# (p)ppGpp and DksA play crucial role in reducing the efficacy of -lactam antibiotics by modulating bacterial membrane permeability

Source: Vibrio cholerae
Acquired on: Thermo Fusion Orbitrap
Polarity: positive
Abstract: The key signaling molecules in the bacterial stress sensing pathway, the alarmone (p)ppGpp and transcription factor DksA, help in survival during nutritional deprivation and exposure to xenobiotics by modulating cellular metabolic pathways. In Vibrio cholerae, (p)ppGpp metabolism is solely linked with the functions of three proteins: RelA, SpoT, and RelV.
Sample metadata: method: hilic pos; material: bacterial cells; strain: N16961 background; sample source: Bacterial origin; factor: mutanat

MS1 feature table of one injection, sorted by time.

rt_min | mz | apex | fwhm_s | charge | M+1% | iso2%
3.37 | 300.202 | 5.5e3 | 37 | - | - | -
3.37 | 760.946 | 5.4e3 | 21 | - | - | -
3.37 | 260.160 | 5.2e3 | 7 | - | - | -
3.40 | 901.164 | 1.9e4 | 25 | - | - | -
3.40 | 175.002 | 1.8e4 | 30 | - | - | -
3.40 | 993.068 | 1.1e4 | 25 | - | - | -
3.40 | 289.054 | 1.0e4 | 26 | - | - | -
3.40 | 329.146 | 6.1e3 | 21 | - | - | -
3.40 | 274.176 | 5.8e3 | 12 | - | - | -
3.40 | 215.223 | 5.5e3 | 32 | - | - | -
3.40 | 581.133 | 4.9e3 | 21 | - | - | -
3.40 | 293.074 | 4.8e3 | 21 | - | - | -
3.43 | 402.212 | 4.7e4 | 11 | 1 | 21 | -
3.43 | 573.109 | 3.1e4 | 23 | 1 | 26 | -
3.43 | 322.055 | 2.3e4 | 28 | - | - | -
3.43 | 881.161 | 1.5e4 | 23 | - | - | -
3.43 | 318.202 | 1.1e4 | 14 | - | - | -
3.43 | 921.136 | 7.2e3 | 21 | - | - | -
3.43 | 316.176 | 6.6e3 | 7 | - | - | -
3.43 | 592.123 | 6.2e3 | 23 | - | - | -
3.46 | 219.134 | 4.0e4 | 12 | 1 | 10 | -
3.46 | 137.066 | 1.8e4 | 11 | - | - | -
3.46 | 286.086 | 1.3e4 | 23 | - | - | -
3.46 | 187.037 | 1.3e4 | 9 | - | - | -
3.46 | 315.149 | 1.2e4 | 26 | - | - | -
3.46 | 271.095 | 1.1e4 | 26 | - | - | -
3.46 | 346.222 | 8.5e3 | 12 | - | - | -
3.46 | 554.167 | 8.4e3 | 21 | - | - | -
3.46 | 262.948 | 8.3e3 | 9 | - | - | -
3.46 | 531.029 | 8.0e3 | 7 | - | - | -
3.46 | 330.202 | 7.3e3 | 12 | - | - | -
3.46 | 307.359 | 5.3e3 | 12 | - | - | -
3.46 | 325.037 | 5.2e3 | 11 | - | - | -
3.49 | 284.099 | 3.1e4 | 25 | - | - | -
3.49 | 268.076 | 2.9e4 | 26 | - | - | -
3.49 | 306.032 | 2.1e4 | 25 | - | - | -
3.49 | 137.025 | 1.4e4 | 25 | - | - | -
3.49 | 137.031 | 1.2e4 | 25 | - | - | -
3.49 | 312.130 | 1.1e4 | 23 | - | - | -
3.49 | 279.137 | 1.1e4 | 19 | - | - | -
